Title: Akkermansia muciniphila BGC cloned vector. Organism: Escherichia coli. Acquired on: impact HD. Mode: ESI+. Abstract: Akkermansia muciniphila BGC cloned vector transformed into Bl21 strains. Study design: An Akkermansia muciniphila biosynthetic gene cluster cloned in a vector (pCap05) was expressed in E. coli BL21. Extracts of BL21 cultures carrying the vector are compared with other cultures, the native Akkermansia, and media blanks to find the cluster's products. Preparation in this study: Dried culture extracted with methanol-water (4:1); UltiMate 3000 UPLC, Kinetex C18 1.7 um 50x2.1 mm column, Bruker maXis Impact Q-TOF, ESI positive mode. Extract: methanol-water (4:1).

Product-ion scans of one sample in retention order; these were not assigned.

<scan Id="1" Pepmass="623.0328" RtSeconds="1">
<MZ>623.0320 558.0165 541.0093 540.0060 478.9860 477.9895 475.9937 457.9800 455.9882 415.9719 413.9777 395.9663 393.9716 353.9561 351.9592 331.9537 289.9417 125.9915</MZ>
<h>100 33 10 97 4 35 21 6 13 13 12 4 19 5 7 11 5 4</h>
</scan>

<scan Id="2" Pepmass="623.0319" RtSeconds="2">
<MZ>623.0320 559.0179 558.0168 541.0082 540.0062 478.9846 477.9892 475.9928 457.9848 455.9885 415.9729 413.9776 393.9713 351.9613 331.9545 291.9373 290.9285 289.9430</MZ>
<h>100 4 33 11 92 4 33 18 7 16 14 15 21 7 12 4 4 7</h>
</scan>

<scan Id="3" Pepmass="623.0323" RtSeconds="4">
<MZ>623.0316 559.0197 558.0174 541.0099 540.0051 477.9898 475.9931 457.9848 455.9870 415.9731 413.9769 395.9662 393.9705 351.9600 331.9534 291.9395 289.9423 269.9372</MZ>
<h>100 5 30 12 89 31 17 6 15 11 11 5 19 8 9 4 7 4</h>
</scan>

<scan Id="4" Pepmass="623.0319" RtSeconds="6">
<MZ>623.0320 558.0168 541.0089 540.0057 477.9899 475.9922 457.9821 455.9860 415.9731 413.9776 395.9663 393.9702 353.9563 351.9601 331.9546 289.9453 287.9490 269.9372</MZ>
<h>100 31 10 89 36 19 6 17 13 12 5 19 4 7 8 6 4 4</h>
</scan>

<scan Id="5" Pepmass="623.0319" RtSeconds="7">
<MZ>623.0319 558.0169 541.0079 540.0060 478.9898 477.9894 475.9921 457.9846 455.9870 415.9724 413.9791 395.9670 393.9705 353.9566 351.9601 331.9534 329.9582 289.9423</MZ>
<h>100 31 10 88 4 31 22 4 19 11 11 4 21 5 7 10 5 5</h>
</scan>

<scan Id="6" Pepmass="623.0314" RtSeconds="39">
<MZ>623.0315 558.0183 541.0086 540.0064 477.9897 475.9926 457.9813 455.9870 415.9722 413.9765 393.9708 353.9562 351.9596 331.9531 289.9423</MZ>
<h>100 28 11 89 36 19 5 18 12 13 20 5 8 9 6</h>
</scan>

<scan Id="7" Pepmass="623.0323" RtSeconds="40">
<MZ>623.0323 558.0161 541.0094 540.0070 477.9891 475.9932 457.9814 455.9873 415.9724 413.9765 393.9707 351.9606 331.9534 329.9597 289.9435</MZ>
<h>100 30 9 83 30 16 4 13 12 10 17 7 11 4 6</h>
</scan>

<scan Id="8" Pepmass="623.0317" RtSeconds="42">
<MZ>623.0323 559.0205 558.0164 541.0106 540.0057 477.9902 475.9931 457.9845 455.9879 415.9727 413.9777 393.9713 351.9614 331.9548 329.9574 289.9442 287.9486 269.9362</MZ>
<h>100 4 27 11 87 37 21 5 15 12 11 18 6 11 4 5 4 4</h>
</scan>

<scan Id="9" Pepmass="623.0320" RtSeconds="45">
<MZ>623.0322 558.0167 541.0102 540.0062 478.9873 477.9897 475.9938 457.9826 455.9879 415.9715 413.9761 393.9710 351.9616 331.9540 329.9584 291.9382 289.9438 269.9390</MZ>
<h>100 30 9 96 5 35 19 5 18 13 14 21 8 12 5 5 6 5</h>
</scan>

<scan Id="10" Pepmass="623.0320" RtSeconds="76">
<MZ>623.0320 559.0196 558.0172 541.0089 540.0060 478.9906 477.9906 475.9932 457.9826 455.9877 415.9743 413.9777 393.9707 351.9601 331.9550 291.9383 289.9432 269.9392</MZ>
<h>100 4 29 10 85 4 28 21 5 15 11 13 17 6 7 4 5 4</h>
</scan>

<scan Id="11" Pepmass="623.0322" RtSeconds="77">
<MZ>623.0321 558.0175 541.0086 540.0059 478.9839 477.9882 475.9940 457.9835 455.9868 415.9728 413.9763 393.9707 353.9551 351.9599 333.9489 331.9533 290.9274 289.9434</MZ>
<h>100 33 11 96 4 36 22 6 18 13 14 21 4 8 4 10 4 7</h>
</scan>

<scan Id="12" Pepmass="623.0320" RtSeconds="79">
<MZ>623.0323 559.0168 558.0161 541.0056 540.0068 477.9898 475.9941 457.9833 455.9860 415.9733 413.9778 393.9704 373.9638 351.9602 331.9547 329.9580 291.9387 289.9434</MZ>
<h>100 4 33 12 92 34 20 6 18 13 13 18 4 8 12 4 4 8</h>
</scan>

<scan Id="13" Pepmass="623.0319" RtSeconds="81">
<MZ>623.0322 558.0169 541.0085 540.0057 477.9889 475.9933 457.9817 455.9863 415.9717 413.9773 395.9666 393.9716 373.9652 353.9553 351.9601 331.9539 291.9405 289.9409</MZ>
<h>100 30 10 91 32 19 7 20 15 14 6 19 4 5 6 12 4 6</h>
</scan>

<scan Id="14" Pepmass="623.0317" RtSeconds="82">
<MZ>623.0316 558.0162 541.0091 540.0058 477.9902 475.9943 457.9813 455.9870 415.9719 413.9767 395.9674 393.9708 353.9548 351.9599 331.9532 289.9424 287.9483 269.9380</MZ>
<h>100 34 10 93 38 20 5 19 12 13 4 21 5 8 9 6 4 4</h>
</scan>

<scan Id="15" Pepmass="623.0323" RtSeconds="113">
<MZ>623.0320 558.0167 541.0073 540.0062 478.9915 477.9888 475.9929 457.9824 455.9873 415.9716 413.9764 393.9698 353.9550 351.9590 331.9544 289.9443 287.9482 269.9372</MZ>
<h>100 30 11 93 5 39 20 5 15 12 12 21 5 9 9 6 4 4</h>
</scan>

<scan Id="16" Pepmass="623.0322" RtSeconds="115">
<MZ>623.0314 559.0190 558.0165 541.0081 540.0062 477.9889 475.9923 457.9811 455.9868 415.9722 413.9776 393.9705 353.9540 351.9603 331.9559 289.9431 287.9464 269.9371</MZ>
<h>100 4 29 10 89 34 17 5 17 12 11 16 4 7 10 5 4 4</h>
</scan>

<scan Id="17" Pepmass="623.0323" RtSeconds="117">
<MZ>623.0317 558.0168 541.0082 540.0054 478.9830 477.9884 475.9918 457.9832 455.9879 415.9724 413.9769 395.9652 393.9708 353.9553 351.9597 331.9540 289.9430 287.9474</MZ>
<h>100 30 12 95 5 37 23 6 17 12 14 5 22 5 7 9 7 5</h>
</scan>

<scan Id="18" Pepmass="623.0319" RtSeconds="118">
<MZ>623.0319 558.0166 541.0095 540.0058 478.9873 477.9902 475.9925 457.9826 455.9863 415.9728 413.9775 393.9702 353.9550 351.9600 331.9539 289.9426 287.9472 269.9367</MZ>
<h>100 29 9 85 4 32 18 6 17 12 14 16 5 8 9 5 4 4</h>
</scan>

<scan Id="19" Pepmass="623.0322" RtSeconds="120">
<MZ>623.0325 558.0167 541.0087 540.0065 477.9883 475.9949 457.9841 455.9872 415.9717 413.9777 393.9711 373.9642 353.9547 351.9600 331.9543 291.9397 289.9461 287.9469</MZ>
<h>100 30 11 89 36 23 5 16 12 13 22 4 4 8 9 5 5 4</h>
</scan>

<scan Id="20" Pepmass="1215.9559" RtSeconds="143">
<MZ>811.3022 795.3005 609.2341 608.2274 423.1583 422.1525 421.1468 405.1488 387.1394 236.0804 218.0665 204.0894 189.0939 188.0918 170.0823 138.0542 128.0709 126.0570</MZ>
<h>11 6 22 96 18 9 38 20 7 6 11 9 10 100 27 6 14 6</h>
</scan>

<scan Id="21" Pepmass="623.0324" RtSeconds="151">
<MZ>623.0317 558.0154 541.0067 540.0057 477.9896 475.9940 457.9812 455.9872 415.9728 413.9764 395.9671 393.9709 353.9547 351.9589 331.9538 291.9397 289.9440 287.9474</MZ>
<h>100 28 9 89 32 18 6 19 14 11 4 21 5 7 11 4 6 4</h>
</scan>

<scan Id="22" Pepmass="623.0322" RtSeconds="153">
<MZ>623.0319 558.0158 541.0079 540.0047 478.9837 477.9897 475.9943 457.9850 455.9884 415.9743 413.9776 393.9704 351.9607 333.9503 331.9547 290.9257 289.9443 287.9475</MZ>
<h>100 29 11 84 4 32 20 5 18 13 12 19 9 4 9 5 5 4</h>
</scan>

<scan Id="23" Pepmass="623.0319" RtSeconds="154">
<MZ>623.0323 558.0156 541.0093 540.0063 477.9902 475.9924 457.9851 455.9874 415.9713 413.9786 393.9712 391.9737 353.9538 351.9579 333.9502 331.9534 291.9406 289.9441</MZ>
<h>100 29 10 90 33 18 6 17 11 12 18 4 4 7 4 11 4 7</h>
</scan>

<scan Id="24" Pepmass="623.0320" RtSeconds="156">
<MZ>623.0320 559.0193 558.0157 541.0092 540.0060 478.9926 477.9893 475.9941 457.9832 455.9881 415.9730 413.9765 393.9711 351.9606 331.9528 290.9283 289.9437 269.9376</MZ>
<h>100 4 27 10 97 5 38 19 5 17 12 13 20 7 10 4 5 4</h>
</scan>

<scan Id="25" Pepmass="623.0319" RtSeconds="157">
<MZ>623.0327 559.0174 558.0177 541.0081 540.0052 478.9857 477.9885 475.9934 457.9831 455.9875 415.9723 413.9769 393.9705 353.9557 351.9609 333.9482 331.9544 289.9426</MZ>
<h>100 4 29 10 83 5 33 18 5 16 11 8 18 5 7 4 10 6</h>
</scan>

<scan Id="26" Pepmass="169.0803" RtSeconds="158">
<MZ>169.0769 142.0653 123.0793 116.0585 115.0542</MZ>
<h>100 6 4 5 18</h>
</scan>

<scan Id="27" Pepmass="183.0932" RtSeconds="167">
<MZ>183.0917 168.0686 142.0647 123.0805 115.0549 113.9639</MZ>
<h>100 10 11 6 20 5</h>
</scan>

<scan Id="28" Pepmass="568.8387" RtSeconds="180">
<MZ>469.2474 468.2463 339.2008 329.1608 325.1647 313.1624 292.1218 285.1353 230.1133 228.1705 226.1194 213.0895 186.1252 70.0689</MZ>
<h>7 18 11 8 6 10 6 6 100 6 6 14 6 6</h>
</scan>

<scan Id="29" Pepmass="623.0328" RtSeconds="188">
<MZ>623.0320 558.0156 541.0090 540.0058 478.9847 477.9889 475.9946 457.9815 455.9874 415.9729 413.9752 393.9707 373.9638 351.9619 331.9527 290.9277 289.9436 245.9369</MZ>
<h>100 28 10 87 4 35 19 6 17 11 11 15 5 7 10 4 6 4</h>
</scan>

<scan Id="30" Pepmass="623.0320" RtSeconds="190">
<MZ>623.0317 558.0159 541.0074 540.0060 478.9867 477.9891 475.9944 457.9839 455.9872 415.9729 413.9770 393.9707 353.9566 351.9594 333.9489 331.9553 290.9265 289.9443</MZ>
<h>100 25 8 82 4 31 19 5 15 11 13 19 4 7 4 9 4 6</h>
</scan>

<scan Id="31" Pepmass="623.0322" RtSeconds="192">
<MZ>623.0322 558.0155 541.0077 540.0055 478.9876 477.9889 475.9915 457.9855 455.9870 415.9733 413.9775 395.9666 393.9714 373.9669 351.9614 331.9542 289.9432 287.9489</MZ>
<h>100 33 10 94 4 36 19 7 18 12 13 4 19 4 7 11 7 5</h>
</scan>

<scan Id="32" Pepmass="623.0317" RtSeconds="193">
<MZ>623.0319 558.0164 541.0058 540.0059 477.9897 475.9930 457.9832 455.9884 415.9728 413.9767 395.9670 393.9718 353.9551 351.9598 331.9525 329.9571 289.9436 269.9371</MZ>
<h>100 33 10 92 38 22 6 17 13 13 4 18 6 7 9 4 7 4</h>
</scan>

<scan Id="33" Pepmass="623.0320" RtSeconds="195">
<MZ>623.0325 558.0173 541.0093 540.0062 477.9892 475.9946 457.9846 455.9854 415.9715 413.9765 393.9684 351.9604 333.9515 331.9536 289.9432</MZ>
<h>100 27 10 87 32 16 5 15 10 11 15 7 4 8 4</h>
</scan>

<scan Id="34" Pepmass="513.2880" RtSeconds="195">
<MZ>486.2754 472.2911 456.2668 455.2635 427.2698 375.2355 358.2112 355.1581 342.1803 246.1190 245.1144 227.1030 217.1348 199.1445 195.1128 171.1497 120.0806 70.0667</MZ>
<h>9 18 10 33 7 5 7 5 24 11 100 10 12 9 11 33 14 8</h>
</scan>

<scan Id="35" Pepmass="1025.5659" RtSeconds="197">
<MZ>1025.5781 829.4456 828.4332 827.4300 782.4650 781.4616 730.3762 653.4022 585.3332 584.3312 583.3223 472.2921 455.2621 453.2070 427.2702 373.1734 342.1797 120.0812</MZ>
<h>31 14 55 100 23 56 8 12 6 13 27 8 10 6 7 13 8 7</h>
</scan>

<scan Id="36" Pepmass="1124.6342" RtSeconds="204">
<MZ>1124.6342 928.4975 927.4998 926.4991 783.4612 782.4645 781.4602 683.3840 653.4094 584.3277 583.3221 486.2635 472.2392 456.2851 455.2670 453.2111 344.1825 342.1790</MZ>
<h>54 10 45 100 5 19 57 5 7 11 40 4 11 4 11 4 17 10</h>
</scan>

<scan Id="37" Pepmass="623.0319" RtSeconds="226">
<MZ>623.0317 558.0155 541.0090 540.0067 478.9925 477.9896 475.9931 457.9851 455.9875 415.9718 413.9767 395.9675 393.9724 353.9581 351.9597 331.9543 289.9437 269.9366</MZ>
<h>100 28 10 89 5 35 18 5 18 9 11 4 20 4 7 11 6 4</h>
</scan>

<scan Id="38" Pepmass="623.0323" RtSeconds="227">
<MZ>623.0323 559.0211 558.0160 541.0079 540.0061 477.9892 475.9940 457.9847 455.9869 415.9720 413.9770 395.9689 393.9705 353.9591 351.9595 331.9541 289.9424 269.9361</MZ>
<h>100 4 29 11 81 34 21 5 17 12 14 4 21 5 6 9 6 4</h>
</scan>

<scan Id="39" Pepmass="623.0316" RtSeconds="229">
<MZ>623.0317 559.0169 558.0157 541.0074 540.0057 478.9868 477.9897 475.9923 457.9849 455.9878 415.9737 413.9771 393.9716 353.9568 351.9597 331.9545 289.9431 287.9472</MZ>
<h>100 5 30 10 88 5 37 19 6 17 11 12 19 5 7 10 6 4</h>
</scan>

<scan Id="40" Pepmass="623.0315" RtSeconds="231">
<MZ>623.0318 559.0189 558.0173 541.0083 540.0052 477.9883 475.9928 457.9833 455.9872 415.9716 413.9764 395.9682 393.9700 353.9555 351.9606 333.9480 331.9540 289.9430</MZ>
<h>100 4 30 9 82 33 19 5 14 12 12 6 20 5 7 4 11 6</h>
</scan>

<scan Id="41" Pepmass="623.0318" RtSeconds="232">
<MZ>623.0319 559.0184 558.0162 541.0089 540.0055 477.9889 475.9933 457.9818 455.9876 415.9734 413.9763 393.9702 351.9598 331.9544 329.9582 290.9298 289.9433 269.9375</MZ>
<h>100 4 30 10 90 35 19 7 17 13 13 21 6 10 4 5 7 4</h>
</scan>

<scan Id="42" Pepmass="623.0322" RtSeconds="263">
<MZ>623.0318 558.0161 541.0063 540.0058 477.9880 475.9936 457.9824 455.9865 415.9721 413.9781 411.9848 393.9709 351.9593 331.9540 329.9583 291.9390 289.9451 269.9384</MZ>
<h>100 31 12 93 34 24 8 19 12 14 4 21 8 12 4 5 7 4</h>
</scan>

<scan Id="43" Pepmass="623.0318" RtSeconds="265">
<MZ>623.0314 558.0166 541.0075 540.0060 477.9904 475.9929 457.9839 455.9880 415.9727 413.9757 395.9667 393.9699 353.9565 351.9589 331.9550 289.9429 287.9455</MZ>
<h>100 26 10 85 33 14 5 14 13 10 4 19 5 5 11 7 4</h>
</scan>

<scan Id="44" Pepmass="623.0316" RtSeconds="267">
<MZ>623.0323 558.0172 541.0086 540.0063 477.9899 475.9927 457.9822 455.9883 415.9731 413.9778 393.9717 353.9583 351.9615 331.9527 329.9602 289.9448 287.9467 269.9367</MZ>
<h>100 30 10 91 33 25 6 20 12 13 22 5 7 11 4 6 4 5</h>
</scan>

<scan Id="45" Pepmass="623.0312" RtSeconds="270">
<MZ>623.0311 559.0203 558.0156 541.0081 540.0050 478.9808 477.9899 475.9923 457.9827 455.9879 415.9719 413.9774 393.9695 373.9649 351.9591 331.9543 289.9412</MZ>
<h>100 4 34 10 88 4 38 20 5 21 14 13 19 4 9 11 5</h>
</scan>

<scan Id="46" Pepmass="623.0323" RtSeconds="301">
<MZ>623.0325 559.0187 558.0165 541.0084 540.0059 477.9892 475.9938 457.9837 455.9882 415.9732 413.9771 393.9705 373.9647 353.9555 351.9597 331.9540 289.9443 125.9918</MZ>
<h>100 4 28 10 87 34 20 7 18 12 15 17 4 6 5 9 4 4</h>
</scan>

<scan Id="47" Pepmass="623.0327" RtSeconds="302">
<MZ>623.0325 559.0215 558.0181 541.0086 540.0068 478.9890 477.9890 475.9934 457.9810 455.9878 415.9718 413.9767 393.9711 351.9593 349.9663 331.9544 289.9424 269.9378</MZ>
<h>100 5 28 10 89 6 34 17 5 16 13 15 18 6 5 13 6 5</h>
</scan>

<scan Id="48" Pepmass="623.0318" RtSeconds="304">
<MZ>623.0322 558.0167 541.0078 540.0066 477.9893 475.9937 457.9803 455.9865 415.9734 413.9769 393.9696 353.9553 351.9599 331.9565 329.9588 291.9379 289.9441 287.9486</MZ>
<h>100 32 12 86 39 19 4 18 15 12 25 4 7 11 4 5 6 4</h>
</scan>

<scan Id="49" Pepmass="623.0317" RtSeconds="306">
<MZ>623.0328 559.0200 558.0165 541.0088 540.0066 477.9895 475.9934 457.9829 455.9873 415.9710 413.9780 395.9692 393.9711 351.9594 331.9535 329.9596 289.9442 269.9396</MZ>
<h>100 4 31 10 90 37 19 5 16 14 11 5 22 7 10 4 6 4</h>
</scan>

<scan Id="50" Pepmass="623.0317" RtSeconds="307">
<MZ>623.0316 559.0205 558.0168 541.0086 540.0059 477.9875 475.9945 457.9856 455.9861 415.9731 413.9745 393.9713 351.9612 331.9533 329.9575 290.9269 289.9440 269.9390</MZ>
<h>100 5 35 10 94 37 24 6 17 15 13 17 6 13 4 4 5 4</h>
</scan>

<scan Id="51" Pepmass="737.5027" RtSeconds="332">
<MZ>737.5036 644.0085 563.5040 115.0390</MZ>
<h>100 7 7 5</h>
</scan>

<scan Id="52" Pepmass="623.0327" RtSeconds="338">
<MZ>623.0327 558.0167 541.0064 540.0059 478.9951 477.9891 475.9931 457.9833 455.9873 415.9727 413.9761 393.9710 353.9543 351.9612 331.9543 291.9383 290.9259 289.9423</MZ>
<h>100 31 11 89 5 32 19 5 17 15 14 20 4 9 11 5 6 7</h>
</scan>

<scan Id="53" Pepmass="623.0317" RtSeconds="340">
<MZ>623.0323 559.0184 558.0153 541.0107 540.0057 477.9877 475.9935 457.9839 455.9885 415.9729 413.9771 393.9703 353.9572 351.9624 331.9542 291.9384 289.9424 287.9493</MZ>
<h>100 6 29 11 100 39 23 4 18 12 14 19 5 8 11 5 6 5</h>
</scan>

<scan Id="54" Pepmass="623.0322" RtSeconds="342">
<MZ>623.0325 558.0163 541.0124 540.0055 477.9906 475.9926 457.9813 455.9889 415.9709 413.9771 393.9704 351.9595 333.9501 331.9535 289.9406 287.9476 269.9379 125.9929</MZ>
<h>100 27 10 83 31 20 5 18 11 13 19 5 4 9 6 4 4 4</h>
</scan>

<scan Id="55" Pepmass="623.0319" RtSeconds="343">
<MZ>623.0324 559.0206 558.0172 541.0072 540.0061 477.9901 475.9944 457.9858 455.9882 415.9721 413.9762 393.9706 351.9602 331.9540 329.9557 291.9401 289.9434 125.9917</MZ>
<h>100 4 30 10 89 34 19 5 16 9 13 20 7 10 5 4 8 4</h>
</scan>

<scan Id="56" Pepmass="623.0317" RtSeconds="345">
<MZ>623.0326 558.0171 541.0067 540.0048 478.9920 477.9911 475.9943 455.9862 415.9723 413.9771 393.9714 373.9674 351.9618 331.9536 329.9576 291.9390 289.9419 269.9369</MZ>
<h>100 27 11 83 4 34 22 18 14 17 22 4 8 11 6 4 5 4</h>
</scan>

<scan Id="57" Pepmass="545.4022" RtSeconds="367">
<MZ>545.4034 123.0414</MZ>
<h>100 4</h>
</scan>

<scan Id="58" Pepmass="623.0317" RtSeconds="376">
<MZ>623.0323 559.0161 558.0190 541.0101 540.0063 477.9887 475.9948 457.9816 455.9872 415.9723 413.9764 393.9715 373.9664 353.9545 351.9597 331.9525 289.9413</MZ>
<h>100 4 27 10 89 38 21 5 16 13 12 18 4 4 8 11 5</h>
</scan>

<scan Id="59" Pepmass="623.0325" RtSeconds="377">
<MZ>623.0320 558.0152 541.0088 540.0057 478.9896 477.9881 475.9921 457.9809 455.9885 415.9729 413.9765 393.9698 351.9586 331.9534 290.9265 289.9406 287.9489</MZ>
<h>100 27 8 81 4 24 17 5 15 11 9 17 7 9 4 5 4</h>
</scan>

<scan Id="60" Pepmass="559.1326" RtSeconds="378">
<MZ>559.1314 357.0664 356.0680 301.0576 299.0641 287.0101 285.0106 223.0600</MZ>
<h>100 6 4 8 3 5 6 3</h>
</scan>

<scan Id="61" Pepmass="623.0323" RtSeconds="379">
<MZ>623.0326 558.0161 541.0054 540.0063 477.9886 475.9944 457.9850 455.9867 415.9725 413.9774 393.9706 353.9562 351.9610 331.9553 329.9586 291.9399 289.9426 269.9359</MZ>
<h>100 33 9 95 38 22 6 16 15 15 24 5 8 12 6 5 6 5</h>
</scan>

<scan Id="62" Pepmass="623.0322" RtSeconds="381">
<MZ>623.0313 559.0220 558.0172 541.0063 540.0059 477.9895 475.9939 457.9854 455.9876 415.9718 413.9770 393.9682 353.9566 351.9589 331.9540 291.9384 290.9290 289.9446</MZ>
<h>100 4 29 9 86 33 20 7 17 12 12 20 6 7 10 4 4 6</h>
</scan>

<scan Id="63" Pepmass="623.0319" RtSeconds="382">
<MZ>623.0322 559.0171 558.0173 541.0096 540.0056 477.9897 475.9919 457.9821 455.9861 415.9721 413.9769 395.9641 393.9705 353.9551 351.9611 331.9528 289.9426 287.9450</MZ>
<h>100 4 29 10 99 34 20 6 16 13 15 5 20 5 7 10 7 5</h>
</scan>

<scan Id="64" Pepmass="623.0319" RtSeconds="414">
<MZ>623.0314 559.0228 558.0164 541.0083 540.0054 477.9895 475.9941 457.9820 455.9859 415.9716 413.9758 393.9703 351.9583 331.9541 329.9574</MZ>
<h>100 4 30 9 93 31 19 4 17 13 10 17 7 9 4</h>
</scan>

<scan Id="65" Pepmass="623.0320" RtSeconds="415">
<MZ>623.0328 558.0166 541.0079 540.0066 478.9856 477.9890 475.9936 457.9843 455.9885 415.9709 413.9766 393.9705 373.9632 353.9526 351.9606 331.9531 291.9390 289.9436</MZ>
<h>100 27 8 88 5 36 19 6 17 12 10 19 4 4 8 9 4 7</h>
</scan>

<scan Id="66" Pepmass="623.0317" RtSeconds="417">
<MZ>623.0320 558.0166 541.0078 540.0065 478.9866 477.9875 475.9943 457.9831 455.9883 415.9733 413.9766 395.9691 393.9704 351.9604 331.9531 291.9391 289.9431 125.9924</MZ>
<h>100 31 10 91 4 34 22 6 16 11 13 5 20 8 10 5 6 5</h>
</scan>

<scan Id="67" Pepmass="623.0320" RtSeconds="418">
<MZ>623.0323 558.0161 541.0084 540.0057 477.9885 475.9930 457.9843 455.9877 415.9714 413.9774 393.9708 353.9575 351.9577 331.9543 289.9429 287.9471</MZ>
<h>100 26 9 91 31 17 7 19 13 12 18 5 6 11 5 4</h>
</scan>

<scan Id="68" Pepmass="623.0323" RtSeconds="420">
<MZ>623.0320 559.0193 558.0156 541.0085 540.0060 477.9891 475.9934 457.9816 455.9872 415.9727 413.9776 393.9712 373.9637 351.9608 331.9532 291.9392 289.9424 287.9474</MZ>
<h>100 4 35 12 92 34 24 5 21 12 13 20 4 9 10 4 5 4</h>
</scan>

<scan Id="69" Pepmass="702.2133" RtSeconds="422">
<MZ>563.5008 430.0874 429.0903 371.1008 360.0322 359.0283 357.0674 356.0683 355.0710 301.0632 300.0617 299.0617 286.0146 285.0105 281.0506 225.0455 223.0632 167.0575</MZ>
<h>22 15 23 25 14 48 16 20 100 11 18 56 11 35 12 10 34 12</h>
</scan>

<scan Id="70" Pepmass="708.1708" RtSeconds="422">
<MZ>708.1660 670.4688 669.4548 571.4661 569.4542 565.5078 564.5031 549.4896 357.0662 301.0645 225.0637 164.0082 120.9685</MZ>
<h>100 7 10 19 11 7 14 26 20 8 7 24 15</h>
</scan>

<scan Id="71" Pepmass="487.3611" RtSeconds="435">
<MZ>487.3618</MZ>
<h>100</h>
</scan>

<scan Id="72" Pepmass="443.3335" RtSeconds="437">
<MZ>443.3351 173.0785 107.9691</MZ>
<h>100 5 7</h>
</scan>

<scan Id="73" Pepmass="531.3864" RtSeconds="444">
<MZ>531.4462 531.3854</MZ>
<h>6 100</h>
</scan>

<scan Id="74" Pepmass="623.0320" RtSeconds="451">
<MZ>623.0330 558.0162 541.0110 540.0056 478.9926 477.9879 475.9930 457.9780 455.9876 415.9738 413.9784 393.9694 352.9449 351.9581 331.9538 311.9515 291.9389 289.9454</MZ>
<h>100 27 11 79 4 31 16 5 13 10 9 15 4 7 10 4 4 5</h>
</scan>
